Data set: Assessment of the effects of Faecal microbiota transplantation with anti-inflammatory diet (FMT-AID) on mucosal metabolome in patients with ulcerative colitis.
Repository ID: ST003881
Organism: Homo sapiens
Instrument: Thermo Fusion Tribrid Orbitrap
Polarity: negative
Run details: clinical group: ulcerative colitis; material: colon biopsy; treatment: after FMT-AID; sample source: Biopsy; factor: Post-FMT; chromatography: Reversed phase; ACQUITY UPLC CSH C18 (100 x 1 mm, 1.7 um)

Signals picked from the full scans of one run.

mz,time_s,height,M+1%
207.0123,715,6.8e4,-
546.2829,715,3.3e4,-
737.5386,715,2.6e4,42
254.6233,715,1.8e4,-
309.1020,715,1.5e4,-
126.8900,715,1.4e4,-
261.0244,715,1.4e4,-
550.3166,715,1.2e4,-
119.0348,715,1.1e4,-
187.0071,717,1.2e5,-
172.9914,717,1.0e5,-
225.0618,717,8.6e4,-
124.0074,717,6.8e4,-
126.8810,717,5.6e4,-
135.0311,717,4.9e4,-
136.8629,717,3.3e4,-
243.0627,717,3.2e4,-
128.8781,717,3.0e4,-
159.9469,717,3.0e4,-
172.8680,717,2.9e4,-
267.0740,717,2.9e4,-
136.9098,717,2.4e4,-
134.8752,717,2.4e4,-
100.9354,717,2.2e4,-
136.8943,717,2.1e4,-
174.8282,717,2.1e4,-
552.3326,717,1.8e4,-
169.0143,717,1.4e4,-
578.3478,717,1.4e4,-
534.3581,717,1.3e4,-
230.9972,718,1.4e5,8
168.8363,718,9.9e4,-
178.9490,718,3.8e4,-
136.8721,718,3.0e4,-
243.8902,718,2.9e4,-
396.8919,718,2.6e4,-
171.9470,718,2.4e4,-
134.9217,718,2.0e4,-
172.8321,718,1.8e4,-
458.8623,718,1.1e4,-
173.9262,720,1.9e5,-
170.8333,720,1.5e5,-
133.9235,720,7.9e4,-
146.9233,720,7.7e4,-
191.9189,720,6.9e4,-
172.8302,720,6.1e4,-
102.9320,720,6.0e4,-
198.9317,720,4.6e4,-
257.0494,720,2.2e4,-
237.9246,720,1.7e4,-
174.9598,720,1.6e4,-
129.9364,722,1.8e5,10
117.9189,722,1.8e5,-
98.9391,722,1.0e5,-
208.9217,722,5.8e4,-
121.9045,722,4.9e4,-
110.9758,722,3.5e4,-
130.9291,722,3.0e4,-
318.8757,722,1.7e4,-
244.9858,722,1.5e4,-
306.0772,722,1.3e4,-
197.0093,722,1.2e4,-
229.8928,722,1.1e4,-
114.9341,724,2.0e5,-
119.9075,724,1.6e5,-
117.9249,724,5.1e4,-
117.9361,724,3.8e4,-
132.9001,724,3.4e4,-
243.0336,724,2.7e4,-
154.8687,724,1.5e4,-
250.8879,724,1.4e4,-
291.7862,724,1.3e4,-
153.0193,724,1.2e4,-
136.8916,725,2.3e5,-
310.9316,725,1.5e5,-
145.9236,725,7.9e4,-
135.8947,725,7.7e4,-
185.9113,725,5.3e4,-
200.8590,725,5.1e4,-
300.9027,725,4.1e4,-
142.9289,725,3.4e4,-
137.8918,725,2.7e4,-
197.9633,725,2.6e4,-
112.9873,725,2.3e4,-
284.8782,725,1.9e4,-
98.9490,725,1.8e4,-
249.8438,725,1.7e4,-
243.9472,725,1.7e4,-
174.9264,725,1.7e4,-
97.9313,725,1.6e4,-
85.9464,725,1.4e4,-
270.8625,725,1.4e4,-
293.7835,725,1.3e4,-
294.8858,725,1.3e4,-
219.8330,725,1.3e4,-
334.9073,725,1.2e4,-
266.9195,725,1.2e4,-
201.8591,725,1.1e4,-
215.9220,727,1.6e5,-
506.1975,727,8.5e4,29
378.9192,727,7.1e4,-
437.2415,727,4.0e4,-
199.8512,727,4.0e4,-
216.8540,727,3.6e4,-
192.9935,727,3.3e4,-
259.9341,727,3.2e4,-
161.9136,727,2.6e4,-
188.9029,727,2.5e4,-
175.9687,727,2.2e4,-
242.9761,727,2.1e4,-
83.9308,727,2.1e4,-
136.8944,727,1.9e4,-
230.8697,727,1.8e4,-
216.9221,727,1.7e4,-
243.8997,727,1.6e4,-
138.8900,727,1.5e4,-
158.8923,727,1.5e4,-
189.8615,727,1.4e4,-
136.9323,727,1.4e4,-
327.9218,727,1.4e4,-
386.8633,727,1.3e4,-
114.9898,727,1.3e4,-
126.8915,727,1.2e4,-
508.8775,727,1.0e4,-
180.9731,729,1.2e5,-
316.9484,729,9.3e4,-
101.9412,729,6.3e4,-
194.9059,729,4.5e4,-
131.9156,729,3.6e4,-
130.9835,729,3.2e4,-
368.8904,729,2.4e4,-
234.9120,729,2.0e4,-
182.9000,729,1.9e4,-
171.8319,729,1.6e4,-
410.2225,729,1.6e4,-
189.9212,729,1.0e4,-
118.9268,731,1.2e5,-
166.9243,731,9.4e4,-
136.8631,731,9.3e4,-
232.9150,731,6.5e4,-
201.9062,731,4.0e4,-
177.9031,731,2.9e4,-
181.9175,731,2.8e4,-
374.2457,731,1.9e4,-
362.9416,731,1.6e4,-
217.9013,731,1.5e4,-
270.9713,731,1.5e4,-
436.8778,731,1.5e4,-
333.9388,731,1.4e4,-
442.8948,731,1.2e4,-
398.8874,731,1.2e4,-
90.9335,731,1.1e4,-
420.2514,733,1.1e5,23
100.9261,733,3.7e4,-
189.9316,733,3.4e4,-
145.9417,733,1.7e4,-
257.9193,733,1.5e4,-
332.9225,733,1.4e4,-
161.9483,733,1.3e4,-
265.9512,733,1.3e4,-
129.9758,734,2.3e5,-
248.9608,734,1.9e5,-
140.9860,734,1.1e5,-
124.8945,734,3.1e4,-
268.8688,734,1.8e4,-
264.9349,734,1.5e4,-
222.9500,734,1.4e4,-
293.1761,734,1.2e4,-
400.9101,734,1.1e4,-
116.9226,736,4.9e4,-
115.9231,736,3.4e4,-
294.9539,736,3.1e4,-
384.9362,736,3.0e4,-
446.9068,736,2.8e4,-
213.8800,736,2.3e4,-
322.1149,736,1.9e4,-
514.8943,736,1.8e4,-
339.8783,736,1.1e4,-
323.9099,736,1.1e4,-
136.8630,738,1.1e5,-
207.9677,738,3.2e4,-
374.9072,738,1.8e4,-
308.9167,738,1.5e4,-
163.9777,738,1.1e4,-
228.9638,738,1.1e4,-
119.9469,740,1.4e5,-
115.9235,740,3.5e4,-
253.9191,740,2.7e4,-
240.9290,740,2.3e4,-
228.9604,740,2.2e4,-
131.9515,740,2.2e4,-
172.9580,740,1.5e4,-
384.8633,740,1.2e4,-
252.9038,740,1.1e4,-
306.9197,741,4.4e4,-
150.9828,741,1.7e4,-
125.0244,741,1.3e4,-
173.1183,741,1.1e4,-
141.0557,741,1.1e4,-
226.9964,743,3.6e4,-
